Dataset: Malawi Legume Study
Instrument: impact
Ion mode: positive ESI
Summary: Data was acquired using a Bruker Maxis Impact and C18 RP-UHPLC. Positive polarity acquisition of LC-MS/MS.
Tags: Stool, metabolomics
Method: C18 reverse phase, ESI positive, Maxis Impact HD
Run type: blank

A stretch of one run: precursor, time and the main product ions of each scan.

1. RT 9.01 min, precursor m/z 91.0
mz,intensity
79.0,100
88.0,64
89.0,93

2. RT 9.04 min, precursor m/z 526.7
mz,intensity
91.0,14
109.1,8
184.9,9
190.9,100
191.9,9
192.9,10
208.9,9
227.0,28
252.9,9
264.9,7
310.8,9
358.9,7
388.8,11
524.3,7

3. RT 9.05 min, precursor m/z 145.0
mz,intensity
122.0,100
124.0,7
132.0,15
145.0,27

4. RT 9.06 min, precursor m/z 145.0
mz,intensity
122.0,100
132.0,13
145.0,30

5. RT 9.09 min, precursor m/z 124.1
mz,intensity
82.1,2
83.1,2
84.0,1
107.1,2
123.9,1
124.0,3
124.1,1
124.1,100

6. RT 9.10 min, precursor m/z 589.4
mz,intensity
87.1,5
108.1,5
123.9,5
320.8,5
419.1,5
420.9,6
424.7,5
544.8,5
587.4,5
587.5,11
587.5,100
589.4,12
589.6,13
589.7,29

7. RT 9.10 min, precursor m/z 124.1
mz,intensity
83.1,2
107.1,1
116.0,2
124.0,2
124.1,100

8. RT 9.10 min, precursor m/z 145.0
mz,intensity
121.9,3
122.0,100
124.0,5
132.0,13
145.0,27

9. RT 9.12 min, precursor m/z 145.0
mz,intensity
122.0,100
132.0,10
145.0,31

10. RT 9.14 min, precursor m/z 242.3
mz,intensity
74.9,7
85.1,13
86.1,7
141.2,7
175.0,6
180.0,6
184.9,5
198.1,7
207.1,5
242.2,6
242.3,100

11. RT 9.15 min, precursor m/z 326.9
mz,intensity
91.0,100
104.0,6
159.0,62
192.9,10
212.9,4
213.0,5
234.9,5
238.9,8
240.0,6
253.9,4
261.9,8
279.9,6
302.9,6
325.2,10

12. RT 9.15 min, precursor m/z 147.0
mz,intensity
106.9,3
120.0,4
122.0,7
123.0,6
124.0,100
134.0,12
147.0,56

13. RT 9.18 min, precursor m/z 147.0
mz,intensity
122.0,5
124.0,100
125.0,4
134.0,13
147.0,24

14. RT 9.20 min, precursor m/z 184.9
mz,intensity
76.0,6
101.1,6
116.0,7
117.0,5
117.0,7
118.0,100
128.0,18
140.0,7
144.0,11
149.1,6
162.0,24
179.9,6
180.0,20
184.9,70

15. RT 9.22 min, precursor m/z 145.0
mz,intensity
122.0,100
132.0,11
145.0,22

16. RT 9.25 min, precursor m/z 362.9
mz,intensity
91.0,100
123.1,7
151.1,8
159.0,26
184.9,15
190.9,10
193.0,11
198.0,9
227.0,50
227.0,10
228.0,6
361.1,10
361.1,14
361.3,8

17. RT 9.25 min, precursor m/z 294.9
mz,intensity
91.0,6
91.0,100
97.1,8
99.1,5
127.1,6
158.9,7
159.0,64
177.0,6
205.1,11
227.0,86
236.1,8
249.1,5
295.1,6
295.2,6

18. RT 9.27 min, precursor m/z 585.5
mz,intensity
91.0,5
143.1,5
184.9,7
190.9,5
227.0,9
248.9,18
251.2,5
292.5,6
305.2,7
352.8,7
526.3,6
542.9,7
582.4,34
585.5,100

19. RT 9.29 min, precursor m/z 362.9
mz,intensity
91.0,51
107.0,11
158.9,8
158.9,5
159.0,59
160.1,5
184.9,5
227.0,100
273.4,5
294.9,5
314.9,10
361.2,6
363.2,7
363.3,7

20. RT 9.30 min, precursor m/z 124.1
mz,intensity
82.1,1
83.1,3
84.1,2
84.1,1
124.0,3
124.1,100

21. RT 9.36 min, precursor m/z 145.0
mz,intensity
122.0,100
132.0,13
145.0,25

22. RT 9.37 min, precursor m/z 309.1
mz,intensity
81.0,7
97.1,14
140.1,7
141.0,8
173.0,8
175.0,7
176.0,10
177.8,8
184.9,8
210.9,10
242.8,8
309.0,11
309.1,100
309.2,7

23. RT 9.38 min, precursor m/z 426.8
mz,intensity
91.0,100
149.1,6
159.0,7
184.9,10
190.9,11
227.0,11
258.9,12
289.0,5
295.9,6
319.3,4
361.0,6
378.9,4
387.2,6
425.2,6

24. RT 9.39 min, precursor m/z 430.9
mz,intensity
91.0,28
158.7,7
159.0,43
159.9,7
223.1,8
226.5,9
227.0,100
227.9,9
354.3,8
373.2,8
411.0,8
428.3,13
429.3,26
431.1,8

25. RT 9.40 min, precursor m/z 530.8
mz,intensity
91.0,24
132.7,7
159.0,14
184.9,7
186.1,5
190.9,9
191.9,6
201.0,6
227.0,100
228.0,13
277.0,6
284.8,7
293.1,8
362.9,6

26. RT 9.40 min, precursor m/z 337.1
mz,intensity
79.1,9
81.0,5
88.0,8
181.1,7
199.1,5
200.9,5
210.0,5
247.9,8
254.1,5
268.0,5
285.2,7
337.1,100
337.2,4
337.2,12

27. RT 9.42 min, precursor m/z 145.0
mz,intensity
122.0,100
124.0,5
132.0,11
145.0,24

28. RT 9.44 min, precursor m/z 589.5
mz,intensity
151.0,14
159.0,17
184.9,15
216.9,14
226.9,24
311.3,41
312.3,16
320.9,12
352.8,14
546.0,15
587.5,68
587.5,100
589.4,20
589.5,75

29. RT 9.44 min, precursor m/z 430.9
mz,intensity
91.0,77
129.0,8
159.0,26
191.1,8
227.0,100
229.0,9
285.1,7
299.0,10
318.0,11
341.8,9
364.9,10
429.3,17
431.0,12
431.2,8

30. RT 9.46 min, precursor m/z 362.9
mz,intensity
91.0,100
99.1,3
159.0,51
161.0,4
182.9,4
227.0,44
228.0,5
322.4,5
360.2,5
361.1,3
361.1,4
363.2,3

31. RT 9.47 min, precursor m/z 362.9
mz,intensity
81.0,10
90.9,8
91.0,75
108.0,9
159.0,100
160.0,7
226.9,6
227.0,94
251.9,7
295.1,6
361.1,7

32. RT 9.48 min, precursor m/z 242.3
mz,intensity
108.0,5
129.0,5
176.0,5
184.9,7
185.9,5
226.2,6
240.8,5
242.1,5
242.2,15
242.3,100

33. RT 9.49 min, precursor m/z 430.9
mz,intensity
91.0,40
159.0,9
182.9,4
184.9,4
185.9,5
194.1,4
216.9,5
227.0,100
365.0,4
388.2,5
388.9,6
428.3,8
429.3,12
429.4,5

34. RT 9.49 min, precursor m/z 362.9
mz,intensity
91.0,100
140.1,7
144.2,6
159.0,53
207.8,5
216.9,6
227.0,99
228.0,9
295.1,6
320.0,6
333.1,6
360.4,5
361.2,7
362.9,6

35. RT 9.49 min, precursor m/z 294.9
mz,intensity
83.1,4
87.6,6
91.0,4
91.0,100
99.1,5
108.0,4
153.1,4
159.0,59
159.9,6
160.1,5
161.0,4
227.0,55
293.2,5
295.2,7

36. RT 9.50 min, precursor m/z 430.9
mz,intensity
91.0,29
159.0,27
226.9,5
227.0,100
228.0,7
294.1,5
298.4,5
313.0,5
428.3,5
428.4,5
429.3,12
429.3,8
431.0,5
431.3,5

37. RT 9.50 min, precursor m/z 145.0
mz,intensity
122.0,100
124.0,5
132.0,22
145.0,26

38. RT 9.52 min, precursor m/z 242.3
mz,intensity
85.1,15
98.4,5
99.1,4
108.0,7
175.0,5
197.9,4
200.0,5
228.9,9
242.1,5
242.3,100

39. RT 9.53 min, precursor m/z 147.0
mz,intensity
91.4,4
122.0,10
123.0,4
124.0,100
125.0,4
134.0,12
147.0,31

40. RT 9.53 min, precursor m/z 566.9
mz,intensity
131.7,8
159.0,13
182.2,8
201.0,8
227.0,100
282.3,12
283.3,9
300.3,14
310.3,12
311.3,10
352.8,11
362.9,21
430.9,16
566.6,8

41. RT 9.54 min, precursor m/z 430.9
mz,intensity
91.0,34
125.0,4
156.0,4
159.0,30
161.0,4
182.9,6
192.9,7
227.0,100
228.0,7
229.0,7
288.9,4
429.3,6
429.3,8
431.2,4

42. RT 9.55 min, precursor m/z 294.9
mz,intensity
90.1,8
91.0,100
133.1,7
158.9,6
159.0,88
160.0,14
177.0,8
195.1,6
214.1,5
226.5,5
226.8,5
226.9,12
227.0,52
255.1,5

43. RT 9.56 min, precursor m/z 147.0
mz,intensity
122.0,4
123.0,7
124.0,100
125.0,5
134.0,18
147.0,45

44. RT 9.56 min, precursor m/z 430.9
mz,intensity
91.0,43
93.0,4
116.0,4
159.0,41
226.9,7
227.0,100
228.0,8
246.1,4
294.9,4
386.9,4
429.3,11
431.0,6
431.2,4
431.3,4

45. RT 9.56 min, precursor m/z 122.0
mz,intensity
109.2,12
122.0,100
122.1,18

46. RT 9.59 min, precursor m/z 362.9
mz,intensity
91.0,79
159.0,63
184.9,4
202.9,6
227.0,100
279.1,5
299.0,5
315.1,6
319.0,5
361.2,9
361.2,5
363.2,6
363.3,7

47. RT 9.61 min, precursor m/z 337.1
mz,intensity
133.0,13
205.1,3
253.0,4
277.3,5
293.1,4
297.3,4
337.1,100

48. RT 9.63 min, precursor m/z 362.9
mz,intensity
81.0,4
91.0,88
151.1,5
158.9,6
159.0,58
160.0,5
199.0,4
200.0,6
227.0,100
229.0,5
293.6,4
299.0,7
301.0,7
361.2,8

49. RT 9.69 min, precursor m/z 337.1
mz,intensity
84.3,12
131.0,7
198.9,6
201.0,6
205.2,10
205.9,6
227.0,14
335.2,10
337.1,100
337.2,6

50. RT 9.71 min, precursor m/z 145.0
mz,intensity
122.0,100
124.0,5
132.0,11
145.0,18

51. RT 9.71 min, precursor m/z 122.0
mz,intensity
121.1,8
122.0,100
122.1,12

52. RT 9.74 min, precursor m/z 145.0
mz,intensity
122.0,100
124.0,7
132.0,11
145.0,20

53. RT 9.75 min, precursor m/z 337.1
mz,intensity
108.1,4
189.1,3
203.0,4
279.3,3
297.1,3
335.2,5
335.2,3
336.9,3
337.1,8
337.1,100
337.2,11

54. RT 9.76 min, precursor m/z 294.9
mz,intensity
85.8,5
91.0,5
91.0,100
93.0,4
97.1,5
159.0,79
177.8,7
226.9,3
227.0,62
228.0,10

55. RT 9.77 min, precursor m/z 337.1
mz,intensity
133.0,6
152.0,5
203.1,3
227.0,5
268.9,5
269.0,4
310.2,5
335.0,3
337.0,3
337.1,15
337.1,100
337.2,3

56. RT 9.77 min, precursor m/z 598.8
mz,intensity
91.0,29
136.0,11
159.0,64
227.0,100
256.3,12
266.3,11
294.9,16
362.9,12
430.9,24
455.2,10
578.5,14
578.6,29
579.6,15
596.6,28

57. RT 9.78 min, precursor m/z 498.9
mz,intensity
91.0,21
159.0,25
227.0,100
228.0,9
251.1,4
294.9,12
352.3,4
362.9,10
365.1,6
433.0,4
481.2,4
495.8,4
496.3,5
499.3,4

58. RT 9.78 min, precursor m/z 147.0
mz,intensity
122.0,6
123.0,4
124.0,100
125.0,5
134.0,11
147.0,21

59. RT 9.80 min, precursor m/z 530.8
mz,intensity
91.0,33
121.0,5
158.9,5
159.0,39
181.1,5
184.9,7
192.9,4
227.0,100
247.8,4
294.9,6
301.0,5
368.0,7
416.9,6
528.5,6

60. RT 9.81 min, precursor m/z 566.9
mz,intensity
159.0,23
227.0,100
264.3,11
282.3,16
283.3,17
294.9,32
300.3,21
310.3,11
353.0,12
362.9,48
402.0,12
429.1,11
430.9,28
566.6,11

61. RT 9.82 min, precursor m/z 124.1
mz,intensity
83.1,1
107.1,1
124.0,11
124.1,100
124.1,1

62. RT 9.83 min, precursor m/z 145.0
mz,intensity
122.0,100
124.0,3
132.0,12
145.0,22

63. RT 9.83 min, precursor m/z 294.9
mz,intensity
90.6,5
91.0,100
91.4,6
156.9,4
158.9,4
159.0,75
175.0,4
226.1,4
227.0,53
228.0,4
252.2,3
253.0,4
293.0,4
295.2,15

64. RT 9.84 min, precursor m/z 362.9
mz,intensity
81.0,3
91.0,66
159.0,68
184.9,6
227.0,100
237.1,5
270.1,3
305.0,4
327.2,3
363.1,6
363.3,5

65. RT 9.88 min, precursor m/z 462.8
mz,intensity
91.0,44
159.0,74
190.9,4
201.0,4
208.9,4
214.0,5
224.0,6
227.0,100
228.0,9
324.9,4
374.0,4
422.8,5
447.3,5
461.2,4

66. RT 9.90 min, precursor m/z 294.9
mz,intensity
81.0,4
91.0,100
109.0,6
158.9,4
159.0,54
161.2,5
200.0,3
213.1,4
226.9,6
227.0,56
227.1,3
270.9,3
293.1,4
295.1,6

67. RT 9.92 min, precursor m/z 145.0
mz,intensity
122.0,100
124.0,5
132.0,10
145.0,20

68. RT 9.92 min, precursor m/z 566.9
mz,intensity
81.0,12
91.0,19
226.9,13
227.0,100
282.3,32
294.9,35
295.9,12
300.3,32
327.3,12
362.9,62
430.9,12
550.6,14
564.7,13
565.0,14

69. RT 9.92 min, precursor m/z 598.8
mz,intensity
91.0,14
145.0,9
159.0,50
187.0,15
227.0,100
266.3,8
282.3,13
294.9,15
336.9,10
362.9,29
484.9,8
596.6,13
596.6,23
597.0,11

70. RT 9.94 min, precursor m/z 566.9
mz,intensity
91.0,11
159.0,39
216.9,8
227.0,100
282.3,27
283.3,8
294.9,22
300.3,18
362.9,48
430.8,9
430.9,31
472.9,8
564.6,10
566.5,9

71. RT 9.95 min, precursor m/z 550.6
mz,intensity
91.0,2
135.1,2
159.0,3
192.4,2
226.9,2
235.1,2
243.9,2
259.1,2
298.3,10
412.2,2
420.9,2
548.6,2
550.6,100
551.0,2

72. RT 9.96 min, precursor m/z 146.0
mz,intensity
122.0,100
123.0,3
124.0,54
132.0,6

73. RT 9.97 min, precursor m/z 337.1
mz,intensity
180.3,4
181.2,4
200.9,8
263.2,6
267.2,8
271.1,5
280.2,4
291.2,5
292.2,5
335.0,4
335.2,8
335.3,6
337.0,6
337.1,100

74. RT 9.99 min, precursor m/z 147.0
mz,intensity
124.0,100
134.0,11
147.0,17

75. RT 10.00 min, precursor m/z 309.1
mz,intensity
85.0,5
88.0,6
91.0,21
159.0,5
162.1,5
173.0,9
173.0,7
175.0,4
196.0,5
228.1,4
237.1,5
269.0,7
309.1,100
309.3,7

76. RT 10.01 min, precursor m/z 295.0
mz,intensity
91.0,100
92.6,4
112.7,5
159.0,79
160.0,5
179.0,3
179.1,4
227.0,57
227.0,4
228.0,3
229.0,4
293.2,3
295.1,5
295.2,7

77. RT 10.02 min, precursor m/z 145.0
mz,intensity
122.0,100
124.0,5
132.0,10
145.0,46

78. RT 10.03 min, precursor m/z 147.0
mz,intensity
123.0,4
123.9,4
124.0,100
134.0,12
147.0,33

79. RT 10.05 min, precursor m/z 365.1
mz,intensity
91.0,98
159.0,60
161.0,7
198.9,6
227.0,100
228.0,9
253.0,7
291.2,7
298.1,10
320.9,7
363.2,6
365.1,25
365.2,6
365.4,6

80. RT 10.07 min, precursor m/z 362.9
mz,intensity
91.0,79
92.0,4
106.5,3
140.4,5
159.0,53
226.9,7
227.0,100
227.9,5
260.0,3
268.0,4
305.1,3
361.1,4
361.2,5

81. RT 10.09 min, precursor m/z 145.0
mz,intensity
122.0,100
124.0,6
132.0,11
145.0,34

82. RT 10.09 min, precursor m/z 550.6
mz,intensity
148.9,3
176.0,3
209.0,3
227.0,7
243.9,5
276.9,3
296.2,3
298.4,24
450.7,3
483.0,3
511.0,3
528.8,4
547.3,2
550.6,100

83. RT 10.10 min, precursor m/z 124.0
mz,intensity
83.1,2
103.0,1
107.1,1
123.9,1
124.0,4
124.1,100

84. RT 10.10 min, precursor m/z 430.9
mz,intensity
91.0,34
92.0,3
159.0,38
202.4,4
225.1,3
226.9,3
227.0,100
227.0,3
255.1,3
294.9,4
362.9,4
429.3,6

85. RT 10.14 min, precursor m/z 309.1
mz,intensity
81.0,8
91.0,14
154.0,7
173.0,5
175.1,6
196.0,6
241.0,10
243.9,5
252.1,6
264.0,6
264.3,8
284.2,7
309.1,100
309.2,12

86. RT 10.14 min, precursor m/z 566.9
mz,intensity
91.0,14
108.0,7
226.9,13
227.0,100
264.3,12
282.3,24
294.9,25
300.3,8
362.9,34
383.0,7
430.9,22
501.0,7
549.0,8
566.6,19

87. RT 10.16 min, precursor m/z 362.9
mz,intensity
91.0,96
149.1,6
158.9,4
159.0,44
193.2,4
206.2,4
226.8,5
227.0,100
227.3,4
255.0,4
305.2,5
316.3,4
322.9,5
361.2,7

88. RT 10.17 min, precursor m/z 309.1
mz,intensity
91.0,5
107.0,4
108.0,6
126.0,9
173.0,4
173.0,4
174.0,6
207.0,5
241.0,5
293.2,5
307.2,9
307.2,4
309.1,100
309.2,7

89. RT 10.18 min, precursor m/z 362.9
mz,intensity
91.0,100
92.0,9
131.1,4
158.9,4
158.9,7
159.0,70
227.0,100
228.0,5
229.0,4
243.1,8
333.1,3
361.2,4
363.2,4

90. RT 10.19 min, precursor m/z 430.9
mz,intensity
91.0,15
159.0,43
226.9,5
227.0,100
294.9,10
362.9,4
429.3,3
429.3,4

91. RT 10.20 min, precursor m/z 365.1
mz,intensity
87.6,6
91.0,84
159.0,100
181.5,10
184.9,6
227.0,85
228.0,10
276.2,7
295.1,8
319.1,7
341.0,7
364.8,9
365.1,49
365.2,8
